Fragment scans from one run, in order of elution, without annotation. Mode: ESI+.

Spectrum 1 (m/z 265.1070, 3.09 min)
95.086 2
117.070 14
131.085 2
142.950 7
145.065 54
149.096 2
155.060 7
159.081 7
161.060 2
173.060 100
174.063 10
175.075 3
176.079 3
187.075 4
190.062 27
203.070 13
205.086 25
206.089 3
209.131 2
217.086 42
218.091 3
219.139 2

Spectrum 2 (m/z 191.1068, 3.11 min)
61.011 3
81.070 2
91.055 4
95.086 3
103.055 2
105.963 3
107.086 2
109.102 2
121.101 3
129.070 2
131.049 4
131.086 57
132.089 4
135.117 4
141.070 3
144.057 5
150.951 3
159.080 100
160.084 6
163.076 3
169.076 2
191.107 39

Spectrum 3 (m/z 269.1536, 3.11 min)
81.070 6
95.086 10
167.086 6
175.075 7
181.065 7
187.076 19
195.081 22
201.091 23
209.096 30
209.132 17
212.083 6
213.091 67
214.096 7
225.091 7
226.099 11
227.106 73
228.111 6
237.127 29
240.114 29
241.122 19
254.130 13
269.153 100

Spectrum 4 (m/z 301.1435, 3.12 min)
62.019 4
64.918 4
121.065 1
177.055 6
189.091 2
205.085 4
209.096 3
217.086 100
218.089 5
223.112 5
229.122 3
231.102 2
241.086 4
241.121 4
254.093 4
255.101 5
255.138 5
268.109 29
269.113 2
283.133 57
284.137 3
301.143 5

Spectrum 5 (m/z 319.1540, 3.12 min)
177.091 16
189.091 26
201.091 10
203.070 14
203.106 13
205.086 100
209.096 49
215.107 35
217.086 93
223.112 15
229.122 33
231.102 16
231.137 27
233.080 16
241.122 39
255.138 22
257.117 23
259.133 56
273.148 46
283.133 36
300.203 12
301.143 71

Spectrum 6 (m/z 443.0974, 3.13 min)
218.057 10
267.067 4
299.091 8
312.062 5
327.086 44
328.090 4
340.056 5
354.073 5
355.081 29
359.112 13
372.084 8
382.067 7
383.076 64
384.082 13
387.107 100
388.110 13
399.072 5
400.078 23
410.062 5
415.101 14
428.074 9
443.097 46

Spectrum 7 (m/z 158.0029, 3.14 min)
55.935 19
63.003 2
72.938 3
73.946 2
74.938 4
78.998 18
88.969 3
90.948 5
97.008 30
106.992 94
107.951 4
114.972 3
115.964 10
117.935 2
117.960 4
125.003 100
125.961 2
128.951 23
135.945 11
146.961 7
153.956 4
158.002 2

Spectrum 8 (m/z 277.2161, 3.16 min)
57.034 16
81.070 24
95.086 57
107.086 29
109.101 26
111.081 41
119.086 30
121.101 28
123.081 22
123.117 15
133.101 40
135.117 27
137.096 18
145.101 20
147.117 24
159.117 16
171.117 15
185.133 20
187.148 100
205.159 20
241.194 32
259.205 28

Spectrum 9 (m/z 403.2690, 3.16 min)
67.055 67
69.070 34
71.050 19
79.055 33
81.070 100
83.086 26
91.055 26
93.070 39
95.086 76
97.101 23
107.086 36
109.101 62
119.086 28
121.101 49
123.117 23
131.085 18
133.101 41
135.117 29
145.101 17
147.117 30
181.050 21
293.211 30

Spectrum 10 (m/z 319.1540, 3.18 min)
64.920 5
137.060 2
177.091 3
189.091 7
205.086 22
209.096 10
215.107 5
217.086 20
223.111 4
229.122 6
231.101 4
231.138 6
233.080 100
234.083 6
241.123 8
255.138 5
257.117 4
259.132 10
273.148 10
283.133 8
300.203 5
301.143 14

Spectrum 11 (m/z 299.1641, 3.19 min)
159.080 5
169.101 2
183.081 4
185.097 5
197.096 39
198.101 4
199.111 7
211.111 41
212.118 10
213.127 9
224.119 3
225.091 2
225.126 2
226.135 2
239.107 2
239.143 34
240.147 3
243.101 8
253.158 12
257.116 4
281.153 4
299.164 100

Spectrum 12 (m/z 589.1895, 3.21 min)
64.956 42
121.065 88
138.971 6
143.047 32
152.830 5
165.055 12
177.057 5
245.063 62
265.067 11
311.090 8
353.098 66
354.099 7
367.116 30
369.130 11
385.125 100

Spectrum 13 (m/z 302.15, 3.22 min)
83.050 3
95.086 3
97.065 7
109.101 22
133.101 3
137.060 4
137.096 17
145.065 29
151.039 100
151.112 21
177.091 7
179.107 11
191.070 8
201.091 15
203.070 4
205.086 3
215.106 3
217.086 12
229.122 5
243.101 3
243.138 3
285.148 6

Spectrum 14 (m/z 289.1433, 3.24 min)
69.070 8
97.065 10
133.065 10
135.044 15
147.080 99
151.039 9
159.081 14
161.059 14
161.096 6
173.060 9
173.096 6
175.075 91
176.079 6
185.096 20
187.075 100
188.078 7
201.091 10
211.112 15
225.127 16
229.087 47
229.122 8
243.138 11

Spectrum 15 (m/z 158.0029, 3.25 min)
55.935 18
63.003 2
72.938 3
73.945 2
74.938 4
78.998 18
88.969 3
90.948 4
97.008 30
106.992 96
107.951 4
114.972 3
115.964 11
116.005 2
117.960 5
125.003 100
128.951 24
130.008 2
133.974 2
135.945 12
146.961 7
153.956 4

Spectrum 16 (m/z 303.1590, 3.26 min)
97.065 5
109.101 11
133.101 1
137.060 3
137.096 11
145.065 17
147.044 4
151.039 59
151.112 13
177.055 2
177.091 4
179.106 6
191.070 5
201.091 11
205.086 2
215.107 2
217.086 7
229.122 3
243.102 1
257.152 3
285.148 2
303.159 100

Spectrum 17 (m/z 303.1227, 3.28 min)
91.054 1
95.086 1
97.065 1
109.101 3
119.049 2
137.095 2
145.065 3
147.044 100
148.047 4
151.039 20
151.075 31
151.111 2
152.078 2
153.019 1
177.054 1
179.070 12
179.107 1
201.091 2
217.086 2

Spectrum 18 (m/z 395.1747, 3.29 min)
57.071 1
96.081 3
98.097 100
99.100 2
114.091 1
182.154 16
294.089 1
311.117 53
312.120 3
395.173 3

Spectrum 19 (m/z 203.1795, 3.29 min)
55.055 6
69.070 18
81.070 28
83.086 6
84.960 42
91.055 6
93.070 11
95.086 49
105.070 65
107.086 21
109.101 44
119.086 54
121.101 21
123.117 13
133.101 55
145.101 7
147.117 90
161.132 42
162.973 8
175.148 12
180.984 11
203.179 100

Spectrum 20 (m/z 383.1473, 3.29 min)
59.052 2
67.024 3
77.904 3
114.092 4
159.042 11
161.059 4
163.039 24
168.936 2
189.051 3
204.075 100
205.079 5
325.685 2
351.086 3
383.147 3

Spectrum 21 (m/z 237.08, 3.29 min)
55.935 17
139.988 7
145.065 13
159.081 6
166.062 6
169.932 6
176.047 49
178.062 24
181.086 8
183.912 19
187.075 6
191.033 35
193.049 39
194.056 7
201.922 10
204.042 37
205.086 6
207.029 42
209.081 6
213.922 21
221.044 6
222.052 100

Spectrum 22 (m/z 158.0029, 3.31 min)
55.935 20
72.938 3
74.938 4
78.997 19
83.086 5
88.969 3
90.948 5
97.008 30
106.992 96
107.951 3
114.972 3
115.964 11
117.960 4
125.003 100
125.961 2
128.951 25
130.008 2
133.974 2
135.945 12
146.961 6
153.956 4
158.003 2

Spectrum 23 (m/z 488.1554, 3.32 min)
94.950 3
207.065 71
209.044 100
210.045 4
221.043 13
376.870 4
443.097 17

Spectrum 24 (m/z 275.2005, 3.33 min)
55.055 24
67.055 25
69.070 17
79.055 22
81.070 39
91.055 39
93.070 37
95.086 29
105.070 73
107.086 35
109.101 21
119.086 68
121.101 27
131.085 24
133.101 100
145.101 30
147.117 62
159.116 21
161.132 19
163.112 19
257.190 20
275.200 80

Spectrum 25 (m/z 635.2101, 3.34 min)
65.003 4
126.864 5
232.071 54
233.076 12
386.065 6
397.125 8
425.120 100
440.137 6
456.671 5

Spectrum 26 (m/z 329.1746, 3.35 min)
131.049 2
137.060 2
151.075 2
161.096 4
163.075 1
171.117 2
177.055 2
177.090 2
205.085 2
213.128 2
227.107 2
227.143 1
231.102 1
241.158 1
243.101 1
269.153 3
283.133 1
283.170 2
287.163 5
311.164 24
312.166 2
329.174 100

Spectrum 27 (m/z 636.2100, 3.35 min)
56.962 5
133.163 5
150.993 5
232.071 11
233.075 12
258.132 5
410.132 6
425.066 6
425.120 100
426.122 34
521.374 5
636.205 6

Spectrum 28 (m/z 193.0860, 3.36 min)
55.019 3
79.055 2
91.055 3
103.055 3
105.070 69
107.086 2
107.960 3
115.054 10
119.086 3
131.050 2
133.065 89
133.101 5
134.068 5
135.044 3
135.117 9
137.060 3
137.096 2
143.060 7
161.060 100
162.063 6
175.148 4
193.086 11

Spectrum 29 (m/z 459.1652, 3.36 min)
65.967 13
131.050 5
132.057 4
133.065 13
160.051 10
161.060 100
163.039 6
167.070 20
173.060 14
177.055 11
179.071 5
180.077 14
181.084 6
189.054 55
191.070 60
192.078 76
193.085 14
203.071 6
207.065 5
215.070 11
227.070 12
349.106 5

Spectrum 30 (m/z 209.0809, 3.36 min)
63.888 4
63.892 2
93.034 3
106.042 4
121.065 7
125.060 3
149.060 9
153.055 4
153.091 4
161.060 3
163.075 36
164.079 3
167.070 7
177.055 4
179.070 4
184.969 3
185.928 4
191.070 24
192.073 2
194.057 2
203.938 9
209.081 100

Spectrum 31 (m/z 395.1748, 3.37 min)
85.065 1
96.081 2
98.097 100
99.100 3
182.154 13
294.089 1
311.117 48
312.118 2
395.175 2

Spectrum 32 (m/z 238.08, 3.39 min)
121.065 4
149.060 4
161.023 12
162.029 2
163.039 2
176.047 14
177.054 10
178.062 5
179.034 11
191.034 5
192.040 2
193.050 6
194.057 6
204.042 35
205.045 9
207.029 99
208.032 21
221.045 4
222.052 100
223.056 24
224.057 2
238.079 21

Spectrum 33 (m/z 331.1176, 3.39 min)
103.055 24
131.049 31
135.081 14
137.060 30
148.052 17
151.039 3
161.059 7
163.039 5
163.075 25
164.082 3
181.049 18
189.054 17
192.042 51
193.046 3
207.064 5
213.127 3
225.091 7
253.086 11
270.089 5
281.080 5
313.107 100
314.110 8

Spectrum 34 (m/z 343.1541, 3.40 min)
105.070 8
131.049 18
133.065 7
137.060 22
151.039 8
151.075 8
161.060 100
163.075 22
175.075 38
233.096 16
237.091 12
261.091 21
265.086 55
265.122 13
267.100 12
278.094 14
284.105 11
293.117 39
297.111 22
310.120 7
311.127 62
312.132 7

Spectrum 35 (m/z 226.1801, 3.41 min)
55.055 28
57.071 19
67.055 22
69.070 35
71.086 17
81.070 72
83.086 79
93.070 22
95.086 57
97.065 17
97.102 47
100.076 15
107.086 45
121.101 39
124.112 16
163.148 53
168.078 29
173.132 15
180.174 100
181.158 20
195.065 38
226.179 33

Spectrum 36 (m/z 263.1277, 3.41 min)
107.086 1
128.062 4
133.065 1
143.085 37
144.089 1
171.080 52
172.084 2
174.067 1
175.075 100
176.079 5
177.091 15
187.075 1
188.083 3
192.910 1
203.106 17
220.907 3

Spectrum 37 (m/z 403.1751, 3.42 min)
143.085 5
161.096 28
167.070 3
171.080 7
174.067 21
175.074 1
177.055 1
181.049 6
181.086 4
187.075 2
189.091 100
190.094 5
192.077 4
202.062 3
207.101 1
217.086 67
218.089 5
221.081 3
221.117 9
234.088 18
249.112 57
250.115 3

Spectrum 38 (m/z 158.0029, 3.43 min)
55.935 20
63.003 2
72.938 3
74.938 4
78.997 21
88.969 3
90.948 4
97.008 31
106.992 100
107.951 4
114.972 3
115.964 11
116.005 2
117.959 5
125.002 94
125.961 2
128.951 23
133.974 2
135.945 11
146.961 6
153.956 3
158.003 2

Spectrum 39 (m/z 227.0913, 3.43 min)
81.070 3
83.086 2
97.102 2
109.065 2
137.060 5
139.075 2
151.039 3
152.047 5
152.083 22
153.054 24
153.090 2
167.070 2
168.078 70
169.081 3
180.041 3
180.174 3
181.049 2
183.101 2
195.065 100
196.068 5
211.060 4
212.067 9

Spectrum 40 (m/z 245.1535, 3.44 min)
69.070 15
95.050 46
97.065 47
105.070 17
119.086 30
131.085 15
143.086 19
147.080 21
157.101 24
159.117 26
161.096 15
171.116 31
173.133 21
175.112 36
185.133 16
189.127 37
199.111 23
201.127 20
217.125 20
217.158 100
227.143 33
245.154 57

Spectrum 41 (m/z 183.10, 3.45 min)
72.938 5
84.938 2
97.969 4
102.948 5
113.964 29
114.948 4
118.968 2
122.036 3
123.044 2
131.974 6
132.959 6
137.964 3
141.959 4
151.075 2
152.083 24
153.054 21
154.947 2
155.975 13
168.078 100
169.081 5
177.956 6
183.102 30

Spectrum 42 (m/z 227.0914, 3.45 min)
109.065 2
122.036 2
125.060 3
137.060 6
139.075 3
151.039 2
152.047 5
152.083 23
153.055 28
153.086 5
154.058 5
157.101 2
167.034 2
167.070 2
168.078 70
169.081 15
171.117 2
180.042 4
181.049 3
195.065 100
196.068 24
212.068 9

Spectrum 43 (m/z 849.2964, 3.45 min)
169.049 8
191.070 22
231.065 32
233.080 14
235.060 26
249.076 13
309.075 15
323.090 9
338.077 12
341.102 34
351.086 16
353.102 20
363.084 9
368.090 8
369.097 74
370.102 9
381.097 71
382.102 8
383.113 13
386.098 15
401.123 100
402.126 10

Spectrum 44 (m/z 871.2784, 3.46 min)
89.060 6
374.079 2
381.094 2
389.063 24
390.070 2
401.121 3
403.075 2
404.086 100
405.092 21
409.089 2
410.098 2
422.095 11
423.105 76
424.109 6
425.121 10
435.104 6
437.119 3
440.145 18
441.151 7
453.115 37
454.118 6
561.757 2

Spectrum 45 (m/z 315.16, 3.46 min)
63.976 14
81.070 11
95.086 14
107.086 12
109.101 14
119.086 22
121.101 18
133.101 10
135.080 11
147.080 21
149.096 18
161.096 19
171.117 10
173.096 10
177.091 12
199.111 10
211.112 12
212.201 20
255.174 13
287.164 20
297.183 20
315.158 100

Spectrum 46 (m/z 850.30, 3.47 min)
191.070 24
219.064 12
231.065 39
233.081 14
235.060 35
249.076 20
309.075 18
338.077 15
341.101 37
342.105 12
351.086 21
352.090 12
353.102 19
363.085 14
369.096 69
370.101 26
381.096 71
382.100 26
383.111 13
386.097 15
401.123 100
402.126 35

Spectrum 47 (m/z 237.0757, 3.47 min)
55.935 8
64.029 8
107.086 1
148.052 2
155.070 4
163.027 2
169.933 3
176.047 15
178.063 7
181.086 3
183.912 10
191.034 10
193.049 10
194.056 2
201.922 5
203.939 4
204.042 12
207.029 15
213.923 13
219.174 1
222.052 29
237.075 100

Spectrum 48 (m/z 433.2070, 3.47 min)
55.055 6
63.975 3
73.029 1
83.050 10
83.086 3
89.024 2
101.060 3
111.044 22
113.060 2
127.075 7
129.054 4
137.060 2
155.070 100
156.074 4
173.081 20
199.096 1
217.107 8

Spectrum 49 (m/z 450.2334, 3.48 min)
55.055 1
83.050 3
83.086 1
101.060 1
111.044 15
127.075 3
131.049 1
155.070 100
156.074 5
173.081 25
199.096 1
217.107 16
261.133 1
345.155 1
389.180 3
433.206 4

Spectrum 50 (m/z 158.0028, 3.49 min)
55.935 19
72.938 3
74.938 5
78.997 20
88.969 3
90.948 4
97.008 31
106.992 98
107.951 3
114.972 3
115.964 13
116.005 2
117.960 5
125.003 100
125.961 2
128.951 22
130.008 2
133.974 2
135.945 11
146.961 6
153.956 4
158.003 2

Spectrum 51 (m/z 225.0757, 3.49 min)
79.055 3
123.044 4
135.044 4
136.052 7
137.012 3
139.039 5
149.023 6
151.039 3
152.047 7
163.038 3
165.007 8
165.054 3
167.034 29
169.049 3
169.086 4
181.049 20
182.057 33
192.041 3
195.029 6
197.044 10
210.052 26
225.075 100

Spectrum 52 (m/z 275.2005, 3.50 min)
95.086 57
107.086 45
109.102 46
111.081 51
119.086 63
121.065 61
121.101 43
123.081 36
133.101 41
135.080 78
135.117 39
137.096 49
145.101 44
147.117 56
159.117 48
173.133 70
185.133 39
203.143 37
215.179 90
229.195 52
257.190 100
275.200 72

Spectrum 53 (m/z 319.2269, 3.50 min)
81.070 25
93.070 32
95.086 34
107.086 37
109.102 33
119.086 62
121.101 65
133.101 22
135.117 39
143.086 23
147.080 100
149.096 28
159.117 25
161.096 30
185.132 25
255.210 23
263.164 22
264.171 54
277.215 46
283.205 29
301.216 59
319.226 49

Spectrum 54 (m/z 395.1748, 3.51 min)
57.071 1
63.914 15
96.081 1
98.097 100
182.154 16
294.091 2
311.117 54
312.120 2
323.837 1
329.196 1
395.173 2

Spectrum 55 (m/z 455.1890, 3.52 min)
80.058 1
167.070 1
291.258 1
329.827 2
395.174 2
455.188 100

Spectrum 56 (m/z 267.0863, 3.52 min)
79.022 2
81.070 2
95.086 6
121.102 2
144.947 2
188.046 7
191.033 5
205.049 2
206.057 12
216.041 3
219.028 25
221.043 10
222.015 2
223.060 17
225.127 2
234.052 2
237.039 100
238.042 6
251.054 5
252.062 39
253.067 2
267.086 95

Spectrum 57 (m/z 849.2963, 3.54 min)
167.070 9
191.070 18
219.064 9
231.065 26
233.080 11
235.059 35
249.075 18
309.074 12
313.107 8
338.076 14
341.101 38
351.086 14
353.102 15
363.084 9
369.096 63
370.101 10
381.096 67
382.103 12
383.111 12
386.098 17
401.122 100
402.124 10

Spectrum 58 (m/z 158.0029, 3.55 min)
55.935 18
63.003 2
72.938 3
74.938 5
78.997 20
88.969 3
90.948 4
97.008 31
106.992 100
107.951 4
114.972 3
115.964 13
117.960 5
125.003 100
125.961 2
128.951 23
130.008 2
133.974 2
135.945 11
146.961 6
153.956 3
158.003 2

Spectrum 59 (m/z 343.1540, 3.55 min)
103.054 16
107.049 12
131.049 41
137.060 100
145.065 31
149.059 6
151.039 22
151.075 32
159.080 18
161.060 40
162.068 11
163.075 38
177.091 14
191.106 17
193.086 15
201.091 5
204.078 34
205.085 6
219.102 20
261.090 5
293.117 13
310.120 5

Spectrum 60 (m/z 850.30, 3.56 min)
169.049 12
191.070 26
231.065 35
232.068 12
235.059 30
249.076 16
309.076 14
323.091 10
338.077 14
341.101 34
351.085 16
352.092 10
353.102 12
363.085 10
369.096 75
370.098 18
381.096 72
382.099 28
383.110 16
386.099 14
401.122 100
402.127 36

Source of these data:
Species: Euphorbiaceae
Mass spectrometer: Q-Exactive Plus
Preparation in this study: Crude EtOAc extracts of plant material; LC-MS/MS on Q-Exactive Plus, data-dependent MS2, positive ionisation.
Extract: ethyl acetate
Method: Q-Exactive Plus, ddMS2, positive mode
Setting: New Caledonia
Material: plant crude extract
Data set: New Caledonian Euphorbiaceae part2
